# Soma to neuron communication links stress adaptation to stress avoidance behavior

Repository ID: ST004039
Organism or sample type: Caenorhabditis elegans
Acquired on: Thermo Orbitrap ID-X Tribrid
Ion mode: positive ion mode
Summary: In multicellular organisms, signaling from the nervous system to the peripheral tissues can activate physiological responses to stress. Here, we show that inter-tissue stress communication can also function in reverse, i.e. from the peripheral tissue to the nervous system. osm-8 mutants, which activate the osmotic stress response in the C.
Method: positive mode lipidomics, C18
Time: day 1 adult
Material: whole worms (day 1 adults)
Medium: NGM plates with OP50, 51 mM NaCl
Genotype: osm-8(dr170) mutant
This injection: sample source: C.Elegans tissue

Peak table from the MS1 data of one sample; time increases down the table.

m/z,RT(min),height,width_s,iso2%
393.7551,2.88,1.8e5,8,-
610.3706,2.88,1.6e5,12,-
359.2065,2.88,1.3e5,143,-
367.1727,2.88,1.3e5,132,-
730.4281,2.88,1.2e5,40,-
353.2316,2.88,1.1e5,18,-
786.4547,2.88,1.0e5,15,-
786.5030,2.90,4.8e5,11,28
592.3601,2.90,4.3e5,17,-
400.3420,2.90,3.4e5,11,-
380.3369,2.90,2.7e5,20,-
616.3490,2.90,2.5e5,17,-
300.1806,2.90,2.4e5,636,-
571.3263,2.90,1.9e5,6,-
528.4048,2.90,9.5e4,9,-
452.2853,2.90,9.1e4,43,-
309.2788,2.93,5.7e5,32,-
694.4288,2.93,2.5e5,11,-
363.3105,2.93,2.1e5,20,-
272.2584,2.93,1.9e5,11,-
660.3866,2.93,1.3e5,47,-
297.2788,2.93,1.1e5,40,-
327.2894,2.93,8.5e4,12,-
402.3577,2.95,8.5e5,11,-
322.2740,2.95,2.8e5,11,-
441.2999,2.95,1.6e5,32,-
364.3421,2.95,1.6e5,23,-
428.3734,2.95,1.3e5,65,-
464.3216,2.95,1.1e5,58,-
391.2523,2.95,1.0e5,68,-
502.3010,2.95,8.8e4,47,-
409.3312,2.95,8.7e4,35,-
636.3868,2.98,7.1e5,8,-
644.3924,2.98,5.8e5,26,-
570.4576,2.98,3.8e5,24,-
336.3109,2.98,1.4e5,24,-
368.2278,2.98,1.3e5,59,-
408.3682,2.98,1.0e5,26,-
628.3577,2.98,9.9e4,15,-
308.2067,2.98,9.9e4,108,-
424.3781,2.98,9.3e4,41,-
548.3430,2.98,8.6e4,9,-
615.3462,3.01,6.1e5,18,-
492.3244,3.01,4.9e5,6,-
579.2747,3.01,2.9e5,17,-
475.2973,3.01,2.8e5,6,-
423.2197,3.01,2.6e5,14,-
356.3159,3.01,2.5e5,8,-
710.4231,3.01,1.8e5,12,-
630.3818,3.01,9.3e4,15,-
289.1466,3.01,8.8e4,9,-
319.2842,3.03,5.1e5,20,-
651.4068,3.03,1.1e5,14,-
536.3430,3.03,9.5e4,61,-
615.4870,3.03,9.3e4,15,-
557.2928,3.06,4.6e5,15,-
275.2580,3.06,2.5e5,21,-
1404.8983,3.06,1.7e5,9,-
692.4126,3.06,1.5e5,37,-
413.3047,3.06,1.5e5,12,-
341.2663,3.06,1.4e5,23,-
299.2580,3.06,1.3e5,33,-
600.3348,3.06,8.8e4,11,-
426.3578,3.08,4.9e5,9,-
526.4313,3.08,4.7e5,27,-
664.4184,3.08,4.0e5,8,-
494.2867,3.08,3.3e5,9,-
525.3534,3.08,1.9e5,21,-
580.2780,3.08,1.3e5,12,-
346.2587,3.08,9.4e4,11,-
370.3679,3.11,4.2e5,6,-
429.2997,3.11,2.6e5,12,-
522.3277,3.11,1.6e5,91,-
549.3295,3.11,1.3e5,8,-
483.2563,3.11,8.5e4,9,-
457.2414,3.11,8.4e4,11,-
389.2539,3.13,2.9e5,8,-
270.2791,3.13,2.1e5,9,-
670.4076,3.13,2.0e5,37,-
787.5264,3.13,2.0e5,14,-
483.4083,3.13,1.6e5,55,-
278.1598,3.13,1.3e5,129,-
325.1626,3.13,1.1e5,12,-
393.2316,3.13,9.8e4,111,-
698.3999,3.13,9.0e4,11,-
365.2368,3.13,8.7e4,55,-
702.9531,3.16,5.5e5,14,-
468.9711,3.16,3.5e5,12,-
525.6882,3.16,2.2e5,15,-
281.2475,3.16,2.1e5,146,-
1405.9023,3.16,1.2e5,9,-
372.3107,3.16,9.8e4,9,-
444.3683,3.16,9.2e4,11,-
356.3522,3.16,9.0e4,12,-
311.2945,3.18,5.0e5,69,-
755.4690,3.18,2.4e5,6,-
622.4087,3.18,1.8e5,23,-
636.4235,3.18,1.5e5,9,-
486.3789,3.18,1.1e5,59,-
502.2905,3.21,6.7e5,8,-
